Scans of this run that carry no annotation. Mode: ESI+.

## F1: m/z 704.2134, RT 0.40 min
366.1094=6
365.1053=100
363.0980=2
362.0963=24
353.0904=3
343.1241=1
325.1126=5
281.0709=1
272.0651=2
204.0854=1
163.0601=13
145.0489=5

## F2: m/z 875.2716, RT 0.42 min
534.6636=2
534.1549=1
533.6581=7
533.1512=11
364.0924=2
363.0990=7
362.0971=100
353.0928=6
281.0725=2
272.0638=2

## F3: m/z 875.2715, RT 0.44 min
534.1569=2
533.6523=5
533.1524=11
364.0949=2
363.0984=8
362.0964=100
353.0924=4
281.0731=1
272.0657=1

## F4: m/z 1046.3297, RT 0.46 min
704.2031=2
534.6693=1
534.1598=6
533.6559=22
533.1545=49
366.1371=2
366.1095=2
365.1059=17
364.0930=3
363.0970=6
362.0964=100
360.1481=2
344.1303=1
343.1246=4
326.1171=1
325.1134=8
204.0836=2
163.0604=8
145.0495=2

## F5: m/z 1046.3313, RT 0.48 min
704.2208=1
702.2286=1
534.6539=1
534.1585=4
533.6556=13
533.1551=37
366.1435=2
366.1201=2
365.1060=14
364.0961=2
363.0985=9
362.0967=100
360.1469=2
343.1218=2
325.1138=4
163.0587=5

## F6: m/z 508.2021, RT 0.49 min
365.1025=11
362.0880=2
279.0375=3
276.9969=2
204.0852=5
200.0420=2
170.9997=2
168.0629=2
167.0874=6
167.0565=2
166.0864=75
163.0608=2
161.0263=2
149.0599=5
138.0511=2
131.0523=6
127.0381=2
121.0857=10
120.0805=100
107.0485=4
103.0552=5
91.0544=2

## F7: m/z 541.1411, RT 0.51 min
399.0382=10
398.0510=16
397.0432=49
379.0346=44
371.0854=7
337.0290=17
319.0101=23
307.0185=8
301.0048=7
295.0113=18
289.0018=10
279.0040=8
278.0041=17
277.0001=100
272.0471=7
271.0525=11
261.0253=11
234.9901=9
216.9783=9
198.9688=13
190.0228=12
115.0387=7

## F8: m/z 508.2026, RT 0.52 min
365.1045=14
305.0841=2
292.1169=2
279.0315=2
274.0939=2
264.0739=2
223.0087=2
204.0866=1
200.0501=2
167.0881=4
166.0856=39
163.0572=2
149.0615=5
145.0664=2
145.0486=4
138.0488=2
131.0495=2
121.0837=5
120.0802=100
104.0580=2
103.0533=4
97.0285=4

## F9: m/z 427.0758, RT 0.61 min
427.0748=7
381.0604=8
362.1015=9
321.0536=13
297.0427=10
283.0240=7
279.0373=100
261.0256=47
237.0301=13
231.0160=10
219.0199=14
213.0037=7
209.0525=7
205.9881=7
201.0036=10
173.0259=7
170.9974=11
165.0072=7
158.9933=12
158.9735=8
116.9834=7
115.0392=7

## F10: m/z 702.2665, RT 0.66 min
365.1064=18
364.1020=2
363.0964=4
362.0975=100
358.2154=2
357.2165=9
353.0923=17
344.0928=2
326.1168=2
325.1151=8
323.0757=1
281.0683=8
272.0647=9
263.0568=3
240.1363=4
200.0453=2
191.0325=2
164.0629=2
163.0597=30
145.0497=10
129.1046=2
127.0383=3

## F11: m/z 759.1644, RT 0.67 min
730.5911=6
655.1580=6
604.1414=18
603.1453=43
523.9949=6
484.1055=12
483.1026=100
437.0563=13
436.0682=7
435.0556=33
419.0442=15
417.0504=33
393.0674=9
362.0963=9
321.0486=57
318.9853=5
297.0514=7
279.0367=53
264.0773=8
261.0257=22
253.0442=7
138.0527=7

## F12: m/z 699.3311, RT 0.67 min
423.0614=6
416.8925=5
396.0316=6
381.0710=6
362.0998=22
358.2151=12
357.2111=100
344.1263=7
343.1233=25
325.1120=23
321.0375=5
261.0317=9
258.1440=12
240.1328=31
164.0656=8
163.0594=89
155.0277=6
145.0478=19
130.1034=8
129.1074=7
127.0383=5
85.0294=9

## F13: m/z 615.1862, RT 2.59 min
521.0243=2
518.0082=2
509.9212=2
495.0258=2
481.8737=3
447.0451=2
429.1842=2
419.8870=2
414.4713=2
400.0616=2
353.1851=2
339.1105=4
338.1039=20
337.1040=100
320.9774=2
303.0809=2
301.2088=2
301.0710=24
279.0972=3
213.1064=2
193.0178=2
173.0922=2

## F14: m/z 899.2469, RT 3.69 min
891.0442=8
862.3964=9
860.4814=9
853.8108=8
839.9339=7
830.4156=9
759.3029=10
714.3022=7
600.6416=7
297.1025=8
270.1487=11
261.1613=28
233.1645=37
228.1707=100
219.1164=8
211.1598=11
183.1806=10
183.1484=54
131.1511=7
131.1158=14
129.1008=11
121.0862=9

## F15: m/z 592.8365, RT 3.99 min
582.3553=18
507.2242=32
488.2143=18
444.2356=43
416.2402=14
339.2005=22
296.1719=26
286.1419=16
245.1688=13
245.1299=28
244.1651=72
226.1187=100
217.1326=40
197.1245=20
197.1054=21
185.0913=21
181.0972=22
171.1133=20
169.1321=20
157.0962=13
129.1010=25
120.0805=45

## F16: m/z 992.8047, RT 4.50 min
862.4766=55
729.4048=70
721.4643=46
603.8541=39
572.3314=86
456.2719=47
448.2305=55
426.2370=53
396.2273=47
365.2074=42
325.1848=54
313.1870=40
298.1764=39
282.1792=39
280.1668=92
230.1119=55
211.1465=38
205.1191=79
197.1286=100
183.1499=68
169.1342=45
136.0778=58

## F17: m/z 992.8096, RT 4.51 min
862.4797=56
729.4033=46
722.4612=29
721.4595=31
608.3699=43
603.3475=30
572.8250=35
572.3287=50
509.3041=32
495.2960=38
448.2292=35
426.2421=37
408.2262=51
396.2249=49
325.1887=38
298.1798=53
280.1671=48
205.1184=48
197.1285=100
183.1499=37
169.1325=48
136.0737=32

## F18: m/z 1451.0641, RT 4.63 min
1438.8037=9
1438.5735=12
1438.3048=21
1438.0732=32
1437.8105=42
1437.5665=48
1437.3079=40
1437.0513=21
1424.0345=11
552.3095=12
516.3279=20
515.3197=34
487.3283=9
433.2739=10
306.1949=31
305.1849=100
295.1956=11
278.1910=27
277.1909=58
263.1800=11
211.1448=11
164.1061=9

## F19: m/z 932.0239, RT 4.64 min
932.0276=72
903.5032=26
754.4409=24
753.4435=48
640.3676=34
626.3788=32
612.3629=23
507.2168=33
484.7928=29
444.2415=27
339.2012=20
326.2064=31
245.1274=45
242.1863=24
226.1548=24
226.1187=80
217.1353=42
211.1453=100
183.1510=54
181.0977=36
129.1001=23
110.0726=49

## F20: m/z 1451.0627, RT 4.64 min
1438.5598=11
1438.3384=12
1438.1831=11
1438.0520=14
1437.8197=33
1437.5474=54
1437.3033=54
1437.0673=18
1436.8215=16
1434.2787=11
1361.5145=11
516.3248=22
515.3178=50
416.2494=11
402.2294=11
313.2096=11
305.1852=100
278.1917=14
277.1901=78
232.1706=16
164.1069=39
110.0721=14

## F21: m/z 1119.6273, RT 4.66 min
1038.0599=21
776.4639=22
578.2949=31
566.3257=39
473.2433=26
453.2492=33
436.2497=22
410.2364=48
367.2376=23
344.1955=21
341.1790=23
340.1609=27
318.1462=24
282.1795=37
268.1661=43
261.1253=26
245.1281=39
226.1177=100
211.1445=35
198.1248=23
183.1475=48
169.0987=26

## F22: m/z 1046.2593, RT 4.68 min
975.5629=23
942.4932=38
889.5480=45
883.4965=30
830.4927=32
829.9834=28
780.4498=26
776.4668=48
771.4239=37
770.4252=50
682.3574=38
677.3887=34
584.8017=29
584.3058=45
566.3345=33
453.2425=29
410.2409=35
367.2378=50
340.1751=35
282.1773=24
268.1648=100
226.1177=73

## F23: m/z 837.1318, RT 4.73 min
776.4686=26
566.3298=27
480.3142=29
453.2455=38
410.2370=37
367.2324=34
341.1852=34
340.1675=27
282.1776=42
268.1662=60
245.1332=27
227.1030=46
226.1192=100
217.1293=28
211.1452=55
183.1511=36
169.1327=28
169.0962=32
136.0756=39
129.1026=27
120.0858=28
115.0886=40

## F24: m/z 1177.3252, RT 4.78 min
1072.5599=42
1072.0535=48
1071.5552=90
975.5657=43
974.0059=37
973.4921=62
578.2989=46
567.3293=38
566.3343=49
473.2377=46
465.2152=45
453.2440=46
410.2376=61
367.2404=41
340.1619=38
318.1465=53
268.1639=74
245.1273=44
226.1190=100
211.1447=74
183.1490=60
169.0958=50

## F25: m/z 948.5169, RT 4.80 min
948.5110=25
845.4168=18
507.2291=35
399.2250=43
381.2138=63
371.2231=18
353.2137=26
339.2061=21
326.2073=24
287.1432=17
286.1387=73
268.1266=100
245.1284=24
233.1272=24
226.1189=31
217.1360=25
211.1407=35
185.0914=22
183.1480=26
157.0936=24
136.0746=20
110.0704=24

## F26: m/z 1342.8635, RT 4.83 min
1168.6080=38
1167.6090=42
889.5462=38
776.4707=43
682.3647=42
584.8074=42
584.3094=51
566.3329=47
473.2392=34
465.2117=45
453.2456=58
437.2151=73
410.2392=57
367.2346=41
340.1617=53
318.1447=59
268.1662=63
244.1645=35
226.1186=100
211.1461=44
183.1494=47
169.0959=34

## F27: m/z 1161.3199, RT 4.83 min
889.5520=22
620.8342=21
619.8212=33
578.3015=25
566.3255=25
473.2357=33
453.2473=26
410.2427=29
367.2343=35
340.1868=22
340.1598=40
324.2315=23
315.2023=31
282.1781=28
268.1653=31
261.1213=24
245.1287=22
226.1189=100
211.1426=45
197.1268=26
183.1483=47
169.0953=24

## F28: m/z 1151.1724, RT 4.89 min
1127.1296=27
1126.6334=19
942.5004=23
890.5585=24
584.3075=49
578.3039=21
453.2419=28
437.2143=26
411.2458=20
410.2400=48
367.2391=36
340.1793=20
324.2318=22
318.1532=29
268.1689=26
261.1287=24
245.1233=22
244.1653=18
233.1289=18
226.1182=100
211.1452=52
183.1527=41

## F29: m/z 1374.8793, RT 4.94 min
1060.6317=20
1059.6157=23
698.3698=17
697.3719=19
624.3649=32
598.3083=60
511.2845=34
470.2472=21
440.2466=20
437.2617=37
436.2541=59
408.2585=26
388.1603=18
339.2002=20
327.1625=28
323.1726=36
309.1556=31
227.1214=17
226.1185=100
211.1394=32
183.1482=51
115.0888=19

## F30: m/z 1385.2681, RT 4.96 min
1060.6082=16
784.9326=13
697.3705=19
624.3636=18
598.2973=14
533.3064=17
511.2877=15
483.2947=13
470.2445=22
436.2529=57
408.2615=20
345.1749=15
341.1781=19
339.2050=18
323.1692=34
228.1303=21
227.1220=15
226.1183=100
211.1440=28
204.0874=20
183.1491=32
110.0712=25

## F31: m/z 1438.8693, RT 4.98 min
1373.7402=32
1039.4923=23
945.1219=25
687.8770=24
687.3796=26
624.3716=37
598.2992=53
511.2819=36
470.2451=21
437.2566=20
436.2537=51
342.1815=22
339.2033=22
332.1636=19
323.1691=44
309.1558=23
257.1302=31
226.1187=100
211.1427=55
198.1234=25
183.1452=25
136.0793=20

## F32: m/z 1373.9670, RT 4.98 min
1060.6160=39
1059.6052=27
946.5333=37
862.4777=24
662.4274=24
624.3737=55
598.2966=50
552.3076=26
511.2827=54
437.2599=42
436.2526=96
408.2560=47
342.1811=24
327.1681=26
325.1871=30
323.1689=85
227.1224=35
226.1496=29
226.1179=100
211.1439=58
198.1235=25
183.1465=50

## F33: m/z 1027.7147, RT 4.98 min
946.5330=12
687.8789=15
687.3788=21
640.3723=14
624.3708=22
598.3004=20
511.2830=19
470.2362=18
436.2537=29
354.1770=15
339.2044=14
327.1676=19
323.1709=30
309.1526=12
260.1045=13
245.1276=15
227.1216=16
226.1172=100
217.1344=12
211.1438=55
198.1236=16
183.1482=49

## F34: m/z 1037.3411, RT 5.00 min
946.5309=13
697.3687=12
640.3756=17
624.3672=20
598.3031=15
511.2879=19
507.2212=17
470.2419=12
453.2447=20
436.2556=28
354.1763=26
339.2029=12
327.1668=19
323.1710=36
245.1286=14
226.1534=11
226.1184=100
211.1431=53
198.1229=14
197.1286=11
183.1490=49
110.0716=15

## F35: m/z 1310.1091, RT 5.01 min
1204.6644=24
1143.6499=27
862.4803=18
855.9919=18
697.3664=29
625.3748=18
624.3750=43
598.3009=27
511.2874=31
470.2510=19
453.2395=17
436.2544=71
408.2596=26
354.1763=25
339.2036=20
327.1670=24
323.1711=50
309.1581=18
226.1517=21
226.1175=100
211.1475=21
183.1493=47

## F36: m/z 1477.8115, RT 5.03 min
1246.6635=27
1245.6602=21
887.4745=18
697.3689=9
691.4000=8
625.3792=16
624.3687=21
534.3167=10
511.2867=16
453.2451=13
440.2555=12
437.2581=13
436.2514=40
410.2403=9
342.1884=15
341.1817=69
323.1695=14
227.1238=10
226.1174=100
211.1461=14
198.1226=9
183.1482=14

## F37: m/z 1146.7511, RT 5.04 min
1143.6350=21
1059.6102=17
624.3723=15
598.2999=19
511.2891=20
470.2362=16
453.2470=17
436.2552=51
410.2394=31
340.1653=15
327.1665=17
324.2266=15
323.1718=26
282.1793=17
268.1622=18
227.1205=20
226.1193=100
217.1337=20
211.1420=49
198.1249=29
183.1493=54
136.0750=20

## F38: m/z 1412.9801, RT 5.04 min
1247.6714=7
1246.6565=15
1245.6615=23
1059.6155=6
905.4830=11
888.4751=6
887.4697=11
806.4211=5
719.3870=6
624.3683=10
533.3051=8
511.2836=9
440.2523=7
437.2601=5
436.2558=15
342.1844=16
341.1811=100
323.1714=13
227.1191=9
226.1179=77
198.1221=7
183.1476=6

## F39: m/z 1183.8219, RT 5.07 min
1172.1077=17
1171.6155=16
1059.6132=11
946.5362=12
905.4906=12
753.4444=10
697.3669=10
640.3808=19
624.3672=14
598.3040=24
511.2874=15
437.2573=11
436.2576=34
354.1766=17
342.1857=20
341.1813=48
327.1724=11
323.1702=19
226.1195=100
211.1437=26
198.1235=21
183.1488=24

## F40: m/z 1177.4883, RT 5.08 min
1060.6222=10
1059.6167=17
906.4890=11
905.4942=15
887.4752=11
624.3712=19
598.3017=10
533.3130=10
511.2867=17
470.2455=9
437.2544=10
436.2548=33
342.1862=21
341.1813=58
327.1638=9
323.1711=23
309.1535=10
227.1196=10
226.1182=100
211.1429=18
198.1259=16
183.1479=20

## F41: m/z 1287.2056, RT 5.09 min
1143.6503=19
1059.6281=13
893.9883=17
753.4442=16
697.3703=17
640.3797=27
624.3692=27
598.3034=21
511.2876=15
507.2201=17
470.2393=23
436.2549=48
339.1989=17
327.1654=15
323.1710=29
226.1559=13
226.1189=100
211.1438=31
198.1239=16
183.1481=44
129.1015=14
110.0702=15

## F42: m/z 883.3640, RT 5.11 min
753.4484=11
640.3761=19
624.3657=12
511.2898=20
507.2233=13
470.2419=12
440.2485=10
436.2525=21
354.1763=16
341.1832=21
339.2029=16
327.1639=12
323.1711=30
282.1807=10
245.1286=10
226.1181=100
217.1334=10
211.1427=51
198.1232=21
183.1484=39
115.0849=13
110.0718=11

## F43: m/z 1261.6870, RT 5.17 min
1144.6362=24
1143.6350=20
1072.0450=19
1059.6146=19
946.5353=21
624.3724=25
598.3012=21
566.3311=19
511.2867=19
470.2421=22
436.2517=29
367.2338=18
327.1669=20
323.1711=44
286.1411=20
268.1666=23
268.1321=22
226.1173=100
211.1440=38
203.1205=44
198.1245=30
183.1490=62

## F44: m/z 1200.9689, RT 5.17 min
1060.5889=19
697.3622=16
624.3693=31
598.2946=17
511.2851=29
507.2180=18
470.2468=20
436.2534=40
399.2227=35
381.2135=37
371.2246=27
354.1757=20
339.2002=20
327.1629=17
323.1754=23
309.1552=22
286.1392=79
268.1285=64
226.1174=100
211.1438=45
198.1226=17
183.1487=51

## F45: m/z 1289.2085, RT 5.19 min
753.4442=15
640.3799=19
632.3763=17
598.2972=24
578.2860=17
566.3260=18
470.2409=18
453.2448=43
436.2530=50
421.2784=16
408.2236=16
340.1649=20
339.1967=16
324.2311=16
323.1782=24
318.1455=17
268.1691=26
226.1192=100
211.1442=43
198.1209=23
183.1476=36
110.0715=17

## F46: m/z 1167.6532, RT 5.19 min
1143.6510=22
1059.6256=19
946.5331=19
862.4744=18
784.9451=18
753.4384=23
697.3641=19
640.3648=18
624.3716=26
598.2997=28
511.2853=30
470.2440=24
437.2613=19
436.2552=51
354.1781=21
339.2001=23
327.1677=18
323.1725=37
226.1180=100
211.1454=54
183.1487=57
115.0873=17

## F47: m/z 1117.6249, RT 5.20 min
863.4644=18
683.3771=24
624.3677=16
598.3054=22
584.3186=17
572.3316=19
511.2874=19
453.2447=18
436.2539=28
399.2213=34
381.2137=21
354.1749=30
323.1722=36
286.1410=28
282.1812=24
268.1314=18
233.1294=18
226.1193=100
211.1430=23
198.1242=27
197.1303=19
183.1481=35

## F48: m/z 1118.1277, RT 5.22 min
889.5361=20
862.4790=24
624.3740=32
598.3096=28
566.3285=19
480.3180=20
436.2583=23
410.2393=18
399.2223=28
390.2356=18
354.1813=24
340.1620=30
323.1651=20
309.1522=28
282.1822=19
268.1679=23
268.1336=23
226.1555=28
226.1183=100
217.1341=24
211.1415=67
183.1474=30

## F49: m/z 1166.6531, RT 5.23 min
1143.6447=28
1060.6233=19
1059.6167=25
753.4404=40
697.3636=23
640.8763=22
640.3799=24
624.3632=32
598.3002=30
511.2924=29
507.2224=33
470.2463=25
453.2459=21
436.2585=54
426.2358=20
354.1803=24
327.1631=31
323.1708=53
309.1574=25
226.1184=100
211.1425=44
183.1489=56

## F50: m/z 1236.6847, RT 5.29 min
1060.6165=17
1059.6234=13
946.5600=12
905.4884=16
887.4730=18
625.3776=12
624.3661=24
511.2803=12
399.2233=18
381.2139=16
341.1835=96
339.2070=14
327.1643=13
323.1723=26
309.1551=14
286.1384=33
268.1313=20
227.1164=13
226.1186=100
211.1421=21
169.0948=12
138.0564=12

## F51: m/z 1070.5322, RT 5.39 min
697.3721=21
641.3821=19
625.3678=20
624.3652=19
598.3094=20
511.2888=31
470.2450=25
437.2514=19
436.2584=33
355.1786=21
354.1763=24
339.2028=34
325.1879=21
323.1704=20
245.1312=19
227.1220=19
226.1181=100
211.1429=43
200.1398=20
198.1212=25
183.1498=60
115.0865=20

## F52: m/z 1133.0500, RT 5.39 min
862.4655=17
856.9374=13
788.4106=17
711.4206=14
663.3809=15
624.3850=19
480.3216=14
461.2316=15
460.2154=17
436.2556=19
425.2507=21
410.2329=15
323.1668=22
282.1816=18
268.1682=19
230.1205=21
226.1176=100
211.1441=34
183.1502=29
159.1094=13
129.0664=13
110.0692=24

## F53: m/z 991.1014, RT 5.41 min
873.5382=17
640.8923=18
640.3798=36
598.3044=23
511.2924=25
507.2265=21
453.2431=25
436.2576=32
354.1766=20
327.1649=21
323.1700=43
280.1656=15
252.1049=16
227.1163=18
226.1531=22
226.1190=100
217.1389=15
211.1436=32
205.1240=17
183.1502=50
129.1031=26
110.0701=26

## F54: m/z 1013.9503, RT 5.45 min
946.5380=14
566.3259=17
552.3084=26
507.2223=16
480.3094=15
460.2134=16
436.2459=30
410.2361=16
354.1765=32
327.1690=19
323.1682=22
282.1842=15
226.1522=14
226.1187=100
217.1365=21
212.1418=28
211.1426=55
198.1225=19
197.1306=23
183.1482=62
115.0874=16
110.0699=16

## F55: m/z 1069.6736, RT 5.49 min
893.4761=11
862.4739=11
697.3678=17
640.3870=19
624.3741=17
511.2921=11
507.2180=11
470.2463=11
436.2542=26
415.2537=12
354.1740=14
325.1866=11
323.1704=23
309.1558=10
228.1338=11
227.1606=11
226.1559=10
226.1169=100
211.1419=50
205.1198=11
183.1467=34
169.1333=11

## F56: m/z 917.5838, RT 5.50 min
697.3638=32
640.8692=24
625.3773=26
624.3648=35
598.3040=21
583.8362=29
512.2939=23
507.2257=26
484.2612=23
436.2505=25
354.1790=35
323.1703=41
245.1314=21
233.1303=40
227.1219=31
226.1510=21
226.1183=100
217.1346=22
211.1426=66
183.1492=43
181.0953=22
110.0704=29

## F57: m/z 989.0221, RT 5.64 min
753.4403=19
697.3689=22
685.3875=16
641.3892=16
640.3771=24
624.3677=20
599.3062=17
575.3284=26
507.2175=17
436.2481=21
323.1721=26
294.1913=16
280.1617=16
269.1712=18
245.1287=21
228.1314=16
226.1169=100
211.1453=26
198.1241=31
197.1317=16
183.1508=78
101.0708=23

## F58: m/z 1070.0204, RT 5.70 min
894.0012=13
862.4982=14
753.4412=15
640.3837=25
624.3739=16
598.3024=14
574.8289=14
533.3065=22
436.2533=42
354.1762=35
339.2169=16
327.1626=22
323.1696=36
322.1765=15
228.1318=14
226.1571=20
226.1183=100
211.1451=34
198.1313=15
197.1255=13
183.1481=51
101.0674=25

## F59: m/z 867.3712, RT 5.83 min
856.7726=2
847.7735=1
843.8121=1
785.2042=1
713.3391=2
685.3770=1
670.3585=2
643.8060=1
547.6631=2
456.1657=4
455.1676=11
454.1683=18
453.1674=100
450.8453=1
438.2177=1
437.1926=2
421.3041=1
357.0888=2
286.8895=1
226.1214=4
159.0951=2
139.0071=2

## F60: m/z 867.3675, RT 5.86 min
754.8724=4
715.9592=4
642.8098=4
639.3795=4
607.9512=4
566.3552=4
480.8923=5
456.1678=5
455.1680=7
454.1762=27
453.1655=100
397.2113=5
342.1849=4
314.9556=5
298.1948=6
239.1141=5
226.1195=5
211.1426=7
183.1477=12
182.1329=5
177.1026=4
158.0797=4

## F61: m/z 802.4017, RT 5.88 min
802.4022=5
700.7823=8
643.8981=5
640.3467=5
574.8265=7
556.3000=8
504.7982=5
488.2078=5
448.1191=8
365.2226=5
353.8187=5
339.2794=6
338.2698=16
337.2741=100
264.9550=5
250.0470=8
226.1186=5
221.0392=5
220.0377=29
184.0703=7
177.1052=5
151.0057=5

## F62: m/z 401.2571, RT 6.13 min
341.2585=3
326.1533=3
309.0915=3
307.1699=4
286.0703=3
283.1417=20
267.1307=5
265.1329=100
256.2174=3
251.7633=4
250.9879=3
249.1521=7
248.1225=8
247.1217=58
247.0846=4
235.1531=3
233.0715=3
230.1151=4
229.1115=20
211.1002=24
189.0402=4
167.0254=4

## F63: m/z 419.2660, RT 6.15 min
419.2655=11
283.1434=23
269.2511=4
268.9262=6
266.1364=8
265.1326=100
263.8961=3
263.0954=3
260.9829=3
259.9610=4
256.1426=4
250.9380=4
248.2936=4
248.1239=12
247.1220=96
229.1107=23
222.9541=4
211.0989=11
181.0336=3
153.9857=5
149.0563=3
149.0156=4

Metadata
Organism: Homo sapiens
Mass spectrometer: maXis
This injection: extract: methanol-water (4:1); clinical group: healthy; method: positive ESI, C18 RP-UPLC, maXis Impact, 5 uL injection; material: breast milk
Repository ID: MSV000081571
